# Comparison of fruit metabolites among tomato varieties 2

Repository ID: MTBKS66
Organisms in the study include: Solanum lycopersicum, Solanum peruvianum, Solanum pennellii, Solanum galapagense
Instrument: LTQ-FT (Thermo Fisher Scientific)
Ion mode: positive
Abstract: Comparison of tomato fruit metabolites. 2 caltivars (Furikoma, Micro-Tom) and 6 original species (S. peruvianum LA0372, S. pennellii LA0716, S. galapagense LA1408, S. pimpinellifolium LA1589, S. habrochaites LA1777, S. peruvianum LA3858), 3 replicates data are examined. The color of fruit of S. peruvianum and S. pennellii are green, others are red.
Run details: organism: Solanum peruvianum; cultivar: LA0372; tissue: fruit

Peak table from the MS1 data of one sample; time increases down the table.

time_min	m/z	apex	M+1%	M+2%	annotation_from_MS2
0.09	309.999	4.3e5	30	74
0.14	309.998	1.1e6	12	29
0.14	265.954	1.5e5	-	-
0.14	610.273	1.5e5	-	-
0.14	540.613	1.5e5	66	-
0.42	309.998	5.8e5	-	-
0.55	308.001	4.6e5	-	-
0.86	235.181	2.9e5	-	-
0.89	308.001	8.8e5	-	-
0.89	309.998	7.6e5	-	-
0.89	267.951	1.1e5	-	-
0.89	265.954	1.0e5	-	-
0.89	540.614	8.7e4	70	-
0.89	378.036	8.3e4	-	-
0.97	308.002	5.9e5	-	-
1.02	309.999	3.7e5	-	-
1.19	308.001	1.1e6	10	85
1.19	311.995	3.0e5	10	-
1.19	810.396	2.0e5	-	-
1.19	267.951	1.2e5	-	-
1.19	540.614	1.2e5	82	-
1.19	553.264	9.5e4	75	-
1.19	376.039	8.8e4	14	-
1.46	609.291	7.0e4	21	-
1.52	308.001	9.9e5	-	-
1.54	235.181	2.9e5	-	-
1.54	378.036	7.8e4	-	-
1.57	308.001	6.8e5	15	92
1.59	309.998	8.7e5	-	-
1.59	311.995	2.0e5	-	-
1.62	610.286	6.8e5	-	-
1.62	235.181	4.0e5	-	-
1.62	265.954	1.1e5	-	-
1.62	267.951	9.2e4	-	-
1.62	540.614	8.9e4	73	-
1.98	309.998	4.2e5	-	-
2.11	235.181	2.3e5	-	-
2.14	308.001	4.3e5	10	95
2.28	308.002	4.0e5	-	-
2.39	308.001	5.0e5	13	-
2.49	810.396	1.4e5	-	-
2.49	267.951	7.9e4	7	33
2.52	308.001	8.1e5	10	91
2.52	610.286	6.1e5	-	-
2.52	311.995	2.5e5	8	-
2.52	540.614	8.9e4	82	-
2.73	309.999	5.1e5	-	-
2.82	308.001	7.4e5	10	86
2.82	235.181	3.0e5	-	-
2.82	267.951	8.3e4	-	-
2.96	235.181	2.0e5	-	-
3.04	309.998	4.9e5	-	-
3.04	311.995	2.2e5	-	-
3.18	235.181	2.1e5	-	-
3.18	311.996	1.4e5	-	-
3.32	308.001	5.3e5	-	-
3.32	309.999	4.7e5	-	-
3.49	309.998	5.9e5	12	-
3.49	378.036	7.8e4	9	-
3.49	267.952	7.6e4	-	-
3.65	308.001	9.9e5	9	83
3.65	235.181	3.7e5	16	-
3.65	311.995	2.6e5	11	-
3.65	265.954	1.1e5	-	-
3.65	267.951	9.8e4	-	-
3.65	540.613	8.3e4	59	-
3.76	309.998	5.3e5	-	-
3.76	235.181	2.7e5	-	-
3.85	308.001	4.1e5	-	-
4.10	308.002	3.8e5	-	-
4.15	235.181	3.5e5	11	-
4.15	267.951	7.5e4	-	-
4.37	309.998	8.5e5	-	-
4.37	311.995	2.8e5	-	-
4.37	818.418	1.4e5	29	-
4.37	540.615	9.3e4	-	-
4.37	553.266	7.9e4	-	-
4.54	309.998	3.4e5	-	-
4.57	311.995	1.3e5	-	-
4.59	235.181	2.0e5	-	-
4.82	265.955	7.4e4	-	-
4.85	311.994	1.0e5	36	34
4.87	308.001	1.3e6	9	90
4.87	610.286	1.0e6	20	2
4.87	235.181	5.3e5	13	-
4.87	811.922	4.2e5	4	-
4.87	311.995	3.5e5	10	10
4.87	810.396	2.6e5	82	-
4.87	265.954	1.8e5	-	-
4.87	540.614	1.6e5	60	-
4.87	267.951	1.5e5	-	-
4.87	610.274	1.5e5	13	-
4.87	818.918	1.2e5	14	-
4.87	376.039	1.1e5	18	89
4.87	553.263	9.1e4	71	-
4.87	570.326	8.6e4	42	-
4.98	308.001	6.8e5	-	-
5.15	309.998	6.2e5	-	-
5.15	235.181	3.0e5	-	-
5.15	309.005	7.8e4	-	-
5.15	267.951	7.6e4	-	-
5.32	308.002	3.4e5	-	-
5.35	235.181	1.9e5	-	-
5.43	309.998	3.7e5	-	-
5.61	235.181	3.3e5	12	-
5.61	378.037	7.8e4	-	-
5.61	267.951	7.2e4	-	-
5.63	308.001	7.5e5	11	89
5.63	311.996	2.4e5	-	-
5.63	265.954	9.5e4	-	-
5.81	308.002	5.1e5	-	-
5.84	235.182	1.7e5	-	-
5.89	308.001	4.8e5	-	-
5.98	308.002	5.1e5	-	-
6.04	308.001	6.1e5	-	-
6.20	325.115	6.8e5	8	-
6.20	650.222	2.4e5	-	-
6.23	487.166	2.5e5	21	-
6.23	325.118	1.6e5	35	-
6.23	505.177	1.2e5	-	-
6.29	204.087	9.6e4	-	-
6.37	810.916	8.4e4	-	-
6.40	381.079	2.2e5	10	-
6.42	723.195	1.3e5	27	-
6.42	380.032	7.5e4	-	-
6.48	269.087	1.1e5	-	-
6.48	204.087	9.1e4	-	-
6.51	343.123	3.2e5	-	-
6.51	649.218	1.6e5	-	-
6.51	667.230	9.6e4	24	-
6.54	685.239	3.1e5	26	7
6.54	1027.355	1.8e5	41	14
6.54	388.181	7.6e4	-	-
6.54	1369.470	7.5e4	75	-
6.57	269.087	8.4e4	-	-
6.63	702.266	1.1e5	24	-
6.63	138.055	7.0e4	-	-
6.66	335.064	3.0e5	12	-
6.66	360.150	2.0e5	-	-
6.66	235.180	2.0e5	15	-
6.69	677.180	3.1e5	22	-
6.72	376.039	2.8e5	-	-
6.72	381.080	9.6e4	-	-
6.75	360.150	1.4e5	-	-
6.75	543.132	1.3e5	14	-
6.75	522.203	1.1e5	21	-
6.78	235.181	2.1e5	-	-
6.81	607.171	1.4e5	-	-
6.81	263.016	9.9e4	-	-
6.81	380.032	9.1e4	-	-
6.84	810.415	1.5e5	78	-
6.84	571.234	1.2e5	-	-
6.92	256.081	2.2e5	-	-
6.92	339.092	2.1e5	-	-
6.92	177.039	1.9e5	-	-
6.92	323.097	1.1e5	-	-
6.95	308.091	1.3e6	-	-
6.95	440.176	1.7e5	-	-
6.95	159.113	1.5e5	-	-
6.97	268.104	1.2e5	-	-
7.06	339.154	1.2e5	19	-
7.32	610.283	1.4e5	-	-
7.35	235.180	2.1e5	16	-
7.61	210.061	7.0e4	-	-
7.64	235.180	2.1e5	14	-
7.80	210.061	1.1e5	-	-
7.80	230.990	9.6e4	-	-
7.83	235.181	1.7e5	16	-
7.91	230.990	8.1e4	-	-
8.00	230.990	7.7e4	-	-
8.02	235.181	1.9e5	-	-
8.29	235.180	2.0e5	-	-
8.35	235.181	1.9e5	17	-
8.46	235.180	2.0e5	16	-
8.51	235.181	1.9e5	-	-
8.99	235.180	2.0e5	-	-
9.43	235.180	1.9e5	13	-
9.52	235.180	1.9e5	13	-
9.60	235.180	2.1e5	-	-
9.60	811.416	9.1e4	-	-
9.90	235.180	2.0e5	15	-
9.93	810.914	2.0e5	-	-
10.01	308.091	2.0e6	10	-
10.01	348.070	2.1e5	-	-
10.13	234.061	2.0e5	7	-
10.13	193.034	1.0e5	-	-	C6H9O7+
10.16	210.061	1.4e5	-	-
10.16	402.087	7.6e4	-	-
10.16	385.061	7.0e4	-	-
10.19	210.061	1.4e5	-	-
10.22	193.034	7.2e4	-	-	C6H9O7+
10.28	235.180	2.1e5	-	-
10.42	235.181	1.8e5	15	-
10.62	235.181	1.7e5	-	-
11.05	235.181	1.8e5	17	-
11.08	380.032	7.2e4	-	-
11.42	235.181	1.9e5	16	-
11.48	235.180	2.1e5	14	-
11.57	235.180	1.9e5	-	-
11.72	286.103	2.3e5	11	-
11.75	245.077	1.5e5	-	-
11.86	173.128	8.5e4	-	-
12.01	188.055	8.9e4	-	-
12.03	235.180	2.1e5	-	-
12.09	188.055	1.7e5	8	-
12.09	268.104	7.1e4	-	-
12.11	235.180	2.0e5	-	-
12.16	268.104	1.1e6	9	-
12.16	339.155	4.9e5	18	-
12.16	383.144	9.9e4	14	-
12.21	268.104	4.0e5	26	-
12.24	173.128	1.6e5	7	-
12.45	284.099	8.6e5	11	-
12.50	235.180	2.2e5	15	-
12.59	235.181	2.0e5	16	-
12.59	464.158	1.9e5	-	-
13.04	383.144	9.0e4	23	-
13.07	609.279	4.0e5	-	-
13.07	179.118	9.6e4	-	-
13.14	342.140	1.3e5	-	-
13.29	370.124	8.6e4	-	-
13.32	350.090	8.8e4	-	-
13.46	235.180	2.4e5	-	-
13.56	235.181	2.4e5	18	-
13.74	278.222	7.9e4	-	-
14.05	235.180	2.5e5	17	-
14.08	207.113	7.5e4	-	-
14.15	235.180	2.2e5	-	-
14.21	207.113	1.2e6	13	-
14.21	547.248	9.1e4	-	-
14.23	166.086	9.2e5	8	-
14.26	207.112	1.4e6	11	-
14.26	166.086	9.1e5	8	-
14.44	266.664	2.8e6	-	-
14.46	266.162	1.1e7	19	-
14.46	531.316	3.5e6	29	3
14.46	235.180	2.3e5	-	-
14.58	235.180	2.6e5	16	-
14.69	266.162	1.4e5	-	-
14.78	235.181	2.7e5	14	-
14.78	524.197	8.1e4	21	-
14.98	235.180	2.8e5	15	-
15.12	235.180	2.8e5	15	-
15.19	380.032	9.6e4	-	-
15.54	235.181	2.6e5	-	-
15.67	348.165	9.2e4	-	-
15.80	305.123	9.9e4	-	-
15.84	413.141	9.8e4	-	-
15.94	235.181	2.6e5	17	-
15.97	491.176	2.0e5	14	-
15.97	508.202	1.6e5	18	-
16.01	345.118	2.7e5	12	-
16.04	376.038	3.4e5	-	-
16.04	235.180	3.0e5	-	-
16.10	393.139	2.1e5	-	-
16.14	235.181	2.7e5	-	-
16.37	325.092	1.0e5	-	-
16.40	205.097	3.6e5	7	-
16.40	246.124	1.8e5	-	-
16.40	380.032	1.0e5	-	-
16.43	205.097	3.9e5	7	-
16.43	246.124	1.9e5	-	-
16.43	445.205	1.3e5	-	-
16.46	773.213	5.3e5	33	7
16.46	649.297	1.4e5	-	-
16.49	445.207	3.4e5	21	-
16.49	427.196	8.6e4	-	-
16.53	235.180	3.1e5	-	-
16.55	538.213	3.1e5	25	-
16.58	1058.393	8.1e4	-	-
16.61	207.149	1.7e6	1	-
16.61	727.327	2.3e5	39	-
16.64	235.181	1.9e5	-	-
16.67	207.149	3.3e6	12	-
16.67	413.290	5.9e5	21	-
16.67	403.196	1.9e5	23	-
16.67	639.310	1.7e5	-	-
16.69	441.322	7.7e4	-	-
16.75	299.112	3.4e5	14	-
16.75	340.139	7.4e4	-	-
16.78	343.102	1.5e5	-	-
16.84	411.149	2.7e5	17	-
16.87	204.087	1.7e5	8	-
16.90	204.087	1.6e5	9	-
16.93	380.032	9.5e4	-	-
17.06	403.196	8.7e4	-	-
17.09	315.107	3.2e5	15	-
17.09	174.149	1.0e5	-	-
17.12	235.180	3.2e5	-	-
17.15	378.034	3.4e5	-	-
17.19	235.181	2.8e5	-	-
17.19	272.095	1.8e5	-	-
17.19	345.117	1.7e5	-	-
17.19	343.102	1.2e5	-	-
17.22	345.118	2.0e5	-	-
17.22	757.220	1.2e5	-	-
17.22	295.139	7.1e4	-	-
17.32	549.254	8.7e5	24	3
17.32	343.102	3.2e5	13	-
17.32	549.245	1.2e5	25	-
17.39	235.181	2.8e5	-	-
17.49	344.134	1.2e5	-	-
17.56	487.192	8.0e5	20	-
17.56	487.185	1.0e5	-	-
17.56	504.219	9.4e4	-	-
17.59	376.039	3.3e5	-	-
17.59	235.181	2.9e5	-	-
17.63	380.033	7.9e4	-	-
17.78	372.129	8.0e4	-	-
17.82	329.123	1.1e5	-	-
17.84	355.102	2.7e6	15	1
17.84	372.129	1.0e5	-	-
17.84	726.224	8.3e4	30	-
17.87	376.039	2.8e5	17	94
17.93	376.038	3.5e5	14	96
17.93	380.032	1.0e5	-	-
17.96	355.103	3.1e5	-	-
17.96	857.418	9.0e4	45	-
17.99	235.181	3.2e5	-	-
18.02	549.255	9.0e4	24	-
18.11	554.245	1.4e5	20	-
18.14	949.261	5.9e5	46	12
18.17	343.102	1.2e5	15	-
18.20	376.038	3.6e5	-	-
18.20	235.181	3.0e5	17	-
18.20	505.135	1.0e5	-	-
18.26	447.186	3.3e5	16	-
18.26	464.213	2.8e5	17	-
18.29	378.035	3.3e5	14	-
18.36	359.134	1.0e5	-	-
18.39	235.181	3.2e5	-	-
18.42	814.462	6.5e5	49	-
18.42	635.809	5.7e5	71	-
18.42	609.287	2.0e5	-	-
18.42	1271.621	1.9e5	-	-
18.42	457.157	8.8e4	-	-
18.42	644.323	8.3e4	-	-
18.46	387.202	5.2e5	19	-
18.49	919.253	2.4e5	40	-
18.49	540.765	1.0e5	51	-
18.52	624.375	9.7e4	-	-
18.55	329.123	8.8e4	-	-
18.55	346.150	8.1e4	-	-
18.58	355.103	1.7e5	17	-
18.58	325.140	1.3e5	-	-
18.61	445.134	2.0e5	20	-
18.77	540.765	1.1e6	49	-
18.77	624.375	1.0e6	31	4
18.77	1080.527	7.2e5	61	18
18.77	457.157	1.5e5	16	-
18.77	549.280	1.5e5	47	-
18.77	459.739	7.9e4	33	-
18.77	462.323	7.3e4	-	-
18.79	963.281	9.0e4	48	-
18.82	376.039	2.8e5	13	92
18.89	457.229	7.9e4	-	-
18.93	235.181	3.2e5	-	-
19.01	695.365	3.3e6	38	8
19.01	492.187	2.0e5	20	-
19.01	348.688	1.4e5	-	-
19.01	280.122	1.2e5	-	-
19.06	743.206	2.7e5	38	-
19.11	235.181	3.4e5	-	-
19.11	417.177	2.2e5	14	-
19.11	549.773	1.2e5	45	-
19.11	434.203	1.1e5	-	-
19.11	642.389	8.9e4	29	-
19.14	933.291	1.1e5	43	-
19.14	387.202	1.1e5	-	-
19.17	933.267	2.4e6	46	14
19.40	963.281	3.1e5	42	12
19.40	238.071	7.1e4	-	-
19.46	235.181	3.3e5	14	-
19.49	533.260	5.0e5	20	-
19.49	445.135	4.4e5	21	-
19.49	951.283	1.7e5	52	-
19.49	533.251	7.5e4	-	-
19.55	540.766	2.8e5	50	-
19.55	624.377	2.4e5	26	-
19.55	1080.531	2.2e5	46	-
19.55	814.464	1.0e5	-	-
19.55	635.810	8.4e4	-	-
19.68	427.219	8.4e4	-	-
19.71	828.441	9.1e5	43	11
19.71	642.799	7.4e5	68	-
19.71	666.389	1.1e5	37	-
19.71	561.773	7.6e4	-	-
19.74	1284.597	6.3e5	78	16
19.74	1285.102	2.9e5	170	-
19.74	651.315	9.4e4	49	-
19.81	534.786	4.6e5	62	-
19.81	612.413	3.0e5	-	-
19.81	533.261	2.7e5	-	-
19.81	543.298	2.4e5	-	-
19.81	1068.567	1.5e5	-	-
19.84	947.290	3.7e5	48	9
19.84	606.368	1.0e5	32	-
19.84	531.763	9.4e4	54	-
19.84	951.285	7.9e4	-	-
19.91	570.777	5.7e5	57	-
